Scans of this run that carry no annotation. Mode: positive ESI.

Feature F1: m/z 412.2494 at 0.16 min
> 30 %: 100.1128 412.2474
5–30 %: 83.0874 88.1152 325.2289 325.2820 351.9374
≤ 5 %: 208.1691 274.9413 325.1859

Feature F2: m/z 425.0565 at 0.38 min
> 30 %: 261.0497 425.0531
5–30 %: 343.0537 365.0983
≤ 5 %: 229.0461 260.9283 292.9991

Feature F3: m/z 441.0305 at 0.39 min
> 30 %: 277.0239 441.0296
5–30 %: 261.0484 359.0281 381.0695

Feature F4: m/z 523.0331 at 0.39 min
> 30 %: 277.0227 441.0277 523.0332
5–30 %: 261.0502 359.0273 403.0545 425.0550
≤ 5 %: 276.9017 292.9997 419.0302

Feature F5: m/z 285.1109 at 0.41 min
> 30 %: 285.1111
5–30 %: 120.9667 202.9697
≤ 5 %: 104.9934 198.0890 225.0332 228.0921 241.0833 243.1129 268.1880

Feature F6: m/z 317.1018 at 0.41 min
> 30 %: 317.1013
5–30 %: 136.9404 192.0637 202.0865 218.9438 224.0919 234.9165 285.1250 299.1404 300.1588

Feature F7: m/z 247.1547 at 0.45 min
> 30 %: 113.0611 247.1570
5–30 %: 55.0218 59.0523 121.0032 139.0768 157.0853 212.1398 229.1449 230.1489

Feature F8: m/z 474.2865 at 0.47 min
> 30 %: 88.0770 88.1138
5–30 %: 387.1791
≤ 5 %: 59.0633 105.0715 219.1756 415.2130

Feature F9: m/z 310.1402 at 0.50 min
> 30 %: 310.1425
5–30 %: 113.0973 250.1760 293.1184 293.1768 293.1956
≤ 5 %: 101.0618 135.0823 148.1095 275.1352

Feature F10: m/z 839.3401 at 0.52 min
> 30 %: 453.1664
5–30 %: 425.1356 839.3393

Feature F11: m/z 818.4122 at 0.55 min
> 30 %: 415.2125 432.2389
5–30 %: 119.0863 281.1389 387.1815 404.2081 818.4133
≤ 5 %: 135.0805

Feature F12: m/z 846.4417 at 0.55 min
> 30 %: 415.2107 432.2373
5–30 %: 119.0857 135.0807 281.1387 846.4407
≤ 5 %: 295.1181 397.2017

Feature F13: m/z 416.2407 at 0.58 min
> 30 %: 119.0861 120.0894
5–30 %: 135.0808
≤ 5 %: 136.0837

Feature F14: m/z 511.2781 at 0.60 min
> 30 %: 97.0765 511.2788
5–30 %: 437.2005 453.1684 476.3440
≤ 5 %: 135.0794

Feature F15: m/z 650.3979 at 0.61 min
> 30 %: 235.1813 236.1840
5–30 %: 650.3953
≤ 5 %: 219.1748

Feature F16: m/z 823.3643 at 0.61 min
> 30 %: 437.1945
5–30 %: 409.1627 823.3699

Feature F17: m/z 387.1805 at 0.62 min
> 30 %: 105.0703 331.1303 387.1856
5–30 %: 121.0647 175.0146 275.0670
≤ 5 %: 133.0651 231.0771 267.1227 281.1014

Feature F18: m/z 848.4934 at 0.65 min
> 30 %: 415.2113 416.2155 417.2185 432.2382 433.2421 434.2448
5–30 %: 119.0856 120.0890 281.1386 282.1413

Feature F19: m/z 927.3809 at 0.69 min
> 30 %: 513.1796 867.3608 927.3810
5–30 %: 453.1579

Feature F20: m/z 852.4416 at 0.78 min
> 30 %: 437.1926 438.1972

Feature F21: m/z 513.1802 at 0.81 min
> 30 %: 453.1584 513.1813
5–30 %: 319.0855 379.1089
≤ 5 %: 185.0126 215.0404 233.0488 245.0443 275.0608 289.0734

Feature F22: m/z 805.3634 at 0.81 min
> 30 %: 437.1946
5–30 %: 391.1794 805.3707

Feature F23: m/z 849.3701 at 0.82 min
> 30 %: 416.2150 417.2190 435.1745 437.1936
5–30 %: 119.0868 415.2115 418.2212 433.2434 434.2469 435.2453

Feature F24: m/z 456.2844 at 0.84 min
> 30 %: 88.1138
5–30 %: 59.0640 88.0773 119.0865 120.0905 403.3223 421.3358 439.2364 439.3172 439.3451

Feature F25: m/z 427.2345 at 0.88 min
> 30 %: 427.2359
5–30 %: 59.0626 88.1137 119.0874 283.1762 391.3252 410.3162
≤ 5 %: 100.1126 284.1814 366.9815

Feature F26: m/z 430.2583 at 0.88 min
> 30 %: 133.0651 251.1287 413.1976 430.2580
5–30 %: 88.1135 263.1273 279.1235 385.2003 395.1880
≤ 5 %: 88.0777

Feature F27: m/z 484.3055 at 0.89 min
> 30 %: 484.3056
5–30 %: 88.1136 100.1135
≤ 5 %: 88.0772 133.0648 251.1295 403.3551 431.3476 449.3656 467.3736

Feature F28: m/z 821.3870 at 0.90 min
> 30 %: 407.1847 437.1944 821.3885
≤ 5 %: 453.1687

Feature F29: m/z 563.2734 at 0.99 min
> 30 %: 563.2714
5–30 %: 59.0625 503.3049
≤ 5 %: 393.2232 459.1724 503.0661 503.1266 503.2258 504.2317 522.1824

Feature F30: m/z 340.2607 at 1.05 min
> 30 %: 74.0969 340.2608
5–30 %: 213.1247 227.0439 239.1502 283.1128 284.1125 305.2463 322.2658 323.2533

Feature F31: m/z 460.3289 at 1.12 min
> 30 %: 119.0852 415.2119
5–30 %: 133.0645 135.0804 249.1116 281.1403 291.1576 419.1827 425.2330 460.3283

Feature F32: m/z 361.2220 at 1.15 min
> 30 %: 129.0173 185.0804 259.1516 301.1399 361.2262
5–30 %: 111.0089 163.0737 164.0786 240.9872 344.1595

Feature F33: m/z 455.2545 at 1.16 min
> 30 %: 59.0631 455.2528
≤ 5 %: 119.0866 133.0647 438.2694

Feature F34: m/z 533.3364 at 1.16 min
> 30 %: 98.9837 211.1078 267.1740 533.3426
5–30 %: 155.0448 473.1503
≤ 5 %: 100.1095 367.1439 473.3483 477.1775

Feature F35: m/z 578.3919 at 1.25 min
> 30 %: 520.3395
5–30 %: 184.0739 502.3303 578.3917

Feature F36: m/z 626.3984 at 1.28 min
> 30 %: 568.3397 626.4015
5–30 %: 113.0967 184.0737 527.2957 550.3277
≤ 5 %: 564.3069

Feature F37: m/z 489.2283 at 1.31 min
> 30 %: 59.0632 489.2254
5–30 %: 119.0855 231.1038 416.2108 472.2719
≤ 5 %: 133.0649 134.0693 250.1127 377.0894

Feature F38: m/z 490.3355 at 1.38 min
> 30 %: 88.1135 490.3351
5–30 %: 88.0764

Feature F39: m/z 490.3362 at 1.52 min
> 30 %: 88.1131 490.3330
5–30 %: 88.0761

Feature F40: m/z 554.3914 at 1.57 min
> 30 %: 496.3398
5–30 %: 184.0735 478.3290 554.3936

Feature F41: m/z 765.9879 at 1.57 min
> 30 %: 518.3212
5–30 %: 459.2475 765.9872
≤ 5 %: 519.3220

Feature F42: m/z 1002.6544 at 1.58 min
> 30 %: 1002.6530
5–30 %: 496.3383 518.3225 991.6707
≤ 5 %: 459.2542 478.3322 510.3562 754.9922 992.6492 992.6849

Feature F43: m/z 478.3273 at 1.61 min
> 30 %: 461.1833 478.3261
5–30 %: 229.0007 405.1223 433.1549 436.1702
≤ 5 %: 183.0407 321.0254 377.0893 419.2534

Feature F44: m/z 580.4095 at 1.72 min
> 30 %: 522.3547
5–30 %: 184.0732 504.3439 580.4061

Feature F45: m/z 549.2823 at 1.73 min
> 30 %: 549.2854
5–30 %: 59.0637 437.1932
≤ 5 %: 119.0846 133.0639 184.0719 490.2225 490.2534 532.1863 532.2037

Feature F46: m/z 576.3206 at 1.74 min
> 30 %: 435.1707 477.2175 576.3204
5–30 %: 100.1131 183.0430 229.0031 379.1049 520.3386 559.2986
≤ 5 %: 184.0729

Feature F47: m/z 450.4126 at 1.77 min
> 30 %: 88.1136 433.1492 450.4133
5–30 %: 367.2072
≤ 5 %: 100.1138 244.9911 391.2709 414.3465 415.3195 433.3047

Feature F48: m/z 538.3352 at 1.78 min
> 30 %: 259.0137 480.3429 503.4148
5–30 %: 100.1119 439.2535 465.1822 478.1871 497.2730 521.1817 521.4227

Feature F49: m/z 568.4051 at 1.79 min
> 30 %: 510.3535
5–30 %: 184.0729 568.4068
≤ 5 %: 492.3434 509.2659

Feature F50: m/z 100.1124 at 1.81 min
> 30 %: 55.0579 83.0875 100.1144
≤ 5 %: 53.0403

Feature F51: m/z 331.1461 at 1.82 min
> 30 %: 220.1244 235.1474
5–30 %: 149.0241 205.0988 313.1371 314.1495 331.1447
≤ 5 %: 150.0256 223.1462 237.1683

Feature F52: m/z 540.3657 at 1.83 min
> 30 %: 482.3586 540.3625
5–30 %: 184.0732 505.4247 523.4397
≤ 5 %: 104.1070 469.3969 477.3906 495.4008 522.3499

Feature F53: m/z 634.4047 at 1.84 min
> 30 %: 634.4009
5–30 %: 184.0730 537.4401 554.4620
≤ 5 %: 125.0045 177.1130 415.2088 574.2697 574.3035 617.1856

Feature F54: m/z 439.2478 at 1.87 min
> 30 %: 319.1938
5–30 %: 379.2168 439.2466

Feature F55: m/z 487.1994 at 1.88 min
> 30 %: 487.1999
5–30 %: 219.0543 353.1279
≤ 5 %: 157.0601 367.1423 406.3620 427.2929 428.2841 485.6654

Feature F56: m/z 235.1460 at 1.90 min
> 30 %: 205.1004 220.1247 235.1496
5–30 %: 151.0641 179.1072 190.0789 204.0917 218.1065 219.1125 219.1214

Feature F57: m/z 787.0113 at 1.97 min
> 30 %: 532.3362
5–30 %: 473.2642 787.0075
≤ 5 %: 510.3561 533.3397

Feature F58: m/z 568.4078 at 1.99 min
> 30 %: 510.3548
5–30 %: 184.0728 492.3456 568.4047

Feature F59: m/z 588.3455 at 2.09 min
> 30 %: 100.1135 433.1547
5–30 %: 377.0931 532.2606
≤ 5 %: 83.0870 244.9967

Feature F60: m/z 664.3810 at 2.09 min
> 30 %: 184.0706 535.2341 647.2281 647.3616
5–30 %: 517.2198 531.2664 531.2844 604.1720 604.2726 647.3311

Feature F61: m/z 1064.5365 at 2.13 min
> 30 %: 576.3277
5–30 %: 531.2732 1064.5310

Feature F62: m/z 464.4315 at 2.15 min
> 30 %: 88.1134 171.1375 292.2995 310.3105 446.3024 464.4305
5–30 %: 401.3333 429.3242 429.3538 447.3274

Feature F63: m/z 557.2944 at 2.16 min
> 30 %: 301.2119
5–30 %: 119.0824 421.2117 437.2061 497.2795 521.3271 540.4121
≤ 5 %: 372.2267 423.2166 497.2381

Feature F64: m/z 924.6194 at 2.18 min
> 30 %: 377.3257 394.3515
5–30 %: 195.1220 531.2722 546.3488
≤ 5 %: 553.2616 864.5812

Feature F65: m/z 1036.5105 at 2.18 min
> 30 %: 531.2716 548.2982 1036.5133
5–30 %: 397.1979
≤ 5 %: 119.0842 307.1174 546.3508 547.3499

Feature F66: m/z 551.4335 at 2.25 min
> 30 %: 295.1943 534.2896 551.4351
5–30 %: 119.0867
≤ 5 %: 184.0701 309.1330

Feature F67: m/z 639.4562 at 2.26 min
> 30 %: 639.4534
5–30 %: 622.3185
≤ 5 %: 301.2080 359.2182 524.3719 566.2557 579.3326 579.4100 579.4438 621.4449

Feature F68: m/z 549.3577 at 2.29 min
> 30 %: 532.2771
5–30 %: 119.0857 120.0891 133.0650 398.2029 490.2883 549.3638
≤ 5 %: 263.1295 264.1313 412.1812

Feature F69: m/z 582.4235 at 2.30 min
> 30 %: 524.3708
5–30 %: 184.0735 506.3606 582.4237

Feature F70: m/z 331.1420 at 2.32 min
> 30 %: 220.1232 235.1483 331.1466
5–30 %: 91.0554 98.9874 149.0222 205.0982 225.0680 251.1460 314.1505

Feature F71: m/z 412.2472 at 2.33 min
> 30 %: 100.1137
5–30 %: 88.1141 239.1491 325.1936 352.2261 376.3256 377.3427
≤ 5 %: 83.0856 224.1747 329.1378

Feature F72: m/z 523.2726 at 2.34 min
> 30 %: 403.2123 523.2736
5–30 %: 59.0640 185.0709 463.2294 479.2242 505.4200
≤ 5 %: 235.1491 463.2062 506.3674

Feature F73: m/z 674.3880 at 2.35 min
> 30 %: 184.0732 614.1851 639.3467
5–30 %: 143.1531 171.0814 545.3198 611.3652 616.1701 657.4921 657.5180

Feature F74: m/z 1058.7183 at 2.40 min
> 30 %: 1058.7098
5–30 %: 524.3730 546.3523 1047.7283
≤ 5 %: 104.1076 184.0715 487.2835 547.3602 998.6613 1048.7347

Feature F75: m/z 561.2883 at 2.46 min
> 30 %: 561.2868
5–30 %: 59.0639 441.1606
≤ 5 %: 281.1675 441.1395 501.1187 501.3115 502.2859 502.3048 559.5101

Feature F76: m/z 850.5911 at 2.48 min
> 30 %: 546.3535 850.5824
5–30 %: 197.1301 214.1568 465.2404 487.2741 568.3294 637.2814 637.3130 659.2749

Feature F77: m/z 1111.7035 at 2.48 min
> 30 %: 546.3508 1111.6920
5–30 %: 659.2863
≤ 5 %: 487.2789

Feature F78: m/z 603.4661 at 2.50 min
> 30 %: 321.2091 603.4604

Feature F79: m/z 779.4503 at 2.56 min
> 30 %: 143.1545
5–30 %: 143.1176 659.2866 719.2905 779.4493
≤ 5 %: 719.4235 762.3763

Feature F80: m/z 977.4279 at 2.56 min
> 30 %: 659.2863 977.4318
5–30 %: 660.2857

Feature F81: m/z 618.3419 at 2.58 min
> 30 %: 88.1134 531.2717
5–30 %: 88.0774 119.0858 133.0650 263.1274 397.2018 411.1806
≤ 5 %: 307.1210

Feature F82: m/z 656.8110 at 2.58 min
> 30 %: 581.2408 583.2473 637.3040 639.3100 656.8063
5–30 %: 525.1764 582.2424 638.3071 640.3134 654.3278

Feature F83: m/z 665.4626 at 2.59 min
> 30 %: 58.0668 100.1122 184.0739 526.1767 532.2841 582.2376 582.2552 637.3127 638.3029
5–30 %: 659.2710

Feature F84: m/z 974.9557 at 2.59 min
> 30 %: 637.3039 659.2867 974.9572
5–30 %: 581.2415 638.3057 639.3077 654.3283 660.2906
≤ 5 %: 640.3138 966.4386

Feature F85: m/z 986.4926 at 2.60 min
> 30 %: 637.3032 682.3602 986.4926
5–30 %: 581.2428 654.3308 659.2810
≤ 5 %: 676.2658 683.3596

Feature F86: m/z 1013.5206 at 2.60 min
> 30 %: 637.3050 736.4086 1013.5157
5–30 %: 581.2418 638.3083 654.3335 737.4108 974.9301
≤ 5 %: 659.2867

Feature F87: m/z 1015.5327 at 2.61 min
> 30 %: 637.3047 638.3117 639.3116 659.2880 736.4087 737.4156 738.4176 739.4258 1015.5203
5–30 %: 582.2516

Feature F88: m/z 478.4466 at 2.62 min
> 30 %: 88.1134 478.4450
≤ 5 %: 88.0776 257.2243 397.2967 418.1860 460.3802

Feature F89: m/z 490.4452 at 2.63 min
> 30 %: 490.4443
5–30 %: 100.1124 309.2099 310.2122 370.2349
≤ 5 %: 83.0885 328.2332 370.2706 430.2319 473.2379

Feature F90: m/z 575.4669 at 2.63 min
> 30 %: 557.4518 575.4625
5–30 %: 389.3403 403.3550 461.3631 539.4429
≤ 5 %: 279.2348 305.2462 461.3812 475.3768

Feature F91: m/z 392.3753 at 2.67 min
> 30 %: 149.0237 392.3745
5–30 %: 150.0250 151.0968 167.0332
≤ 5 %: 271.9346 280.1642 309.1508 332.2463 357.2889

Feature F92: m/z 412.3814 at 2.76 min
> 30 %: 100.1135 325.2860
5–30 %: 83.0909 88.1151 133.0668 377.3299 377.3492 395.3174 395.3501 395.3778

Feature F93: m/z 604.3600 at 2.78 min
> 30 %: 604.3640
5–30 %: 74.0987 531.2762
≤ 5 %: 88.1105 119.0850 184.0777 263.1394 541.3496 544.4047 587.3421

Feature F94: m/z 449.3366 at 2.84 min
> 30 %: 59.0632
5–30 %: 348.1944 363.2390 366.2258 366.2485 404.3145 431.3431 431.3686
≤ 5 %: 84.0796 100.1101

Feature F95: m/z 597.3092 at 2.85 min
> 30 %: 597.3091
5–30 %: 59.0632 404.3614 455.1371 544.3716
≤ 5 %: 137.0598 403.3556 469.3653 562.4847 579.4935

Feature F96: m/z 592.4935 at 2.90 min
> 30 %: 557.4559 575.4656 592.4894
5–30 %: 279.2317 403.3561 433.1534 521.4337 533.2809 539.4447
≤ 5 %: 461.3622

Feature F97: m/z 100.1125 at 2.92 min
> 30 %: 55.0576 83.0875 100.1139
≤ 5 %: 53.0414

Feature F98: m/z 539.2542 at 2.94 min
> 30 %: 539.2521
5–30 %: 131.0872 144.0579 159.0808 175.0165 231.0786 357.0738 479.3218 483.1953
≤ 5 %: 253.1188

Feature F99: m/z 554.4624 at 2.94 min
> 30 %: 355.0681 371.1024 554.4636
5–30 %: 207.0320 223.0641 267.0008 281.0540 420.1876 537.1531 537.4387

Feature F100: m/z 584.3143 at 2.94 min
> 30 %: 159.0809 539.2637 584.3110
5–30 %: 133.0645 168.1367 220.1771 351.1959 371.1115 373.1032 567.4606

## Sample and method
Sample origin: Homo sapiens
This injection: treatment: rest; material: plasma; method: reversed-phase LC-MS, positive mode, QTOF; clinical group: scleroderma, high risk, borderline pulmonary pressures
Dataset: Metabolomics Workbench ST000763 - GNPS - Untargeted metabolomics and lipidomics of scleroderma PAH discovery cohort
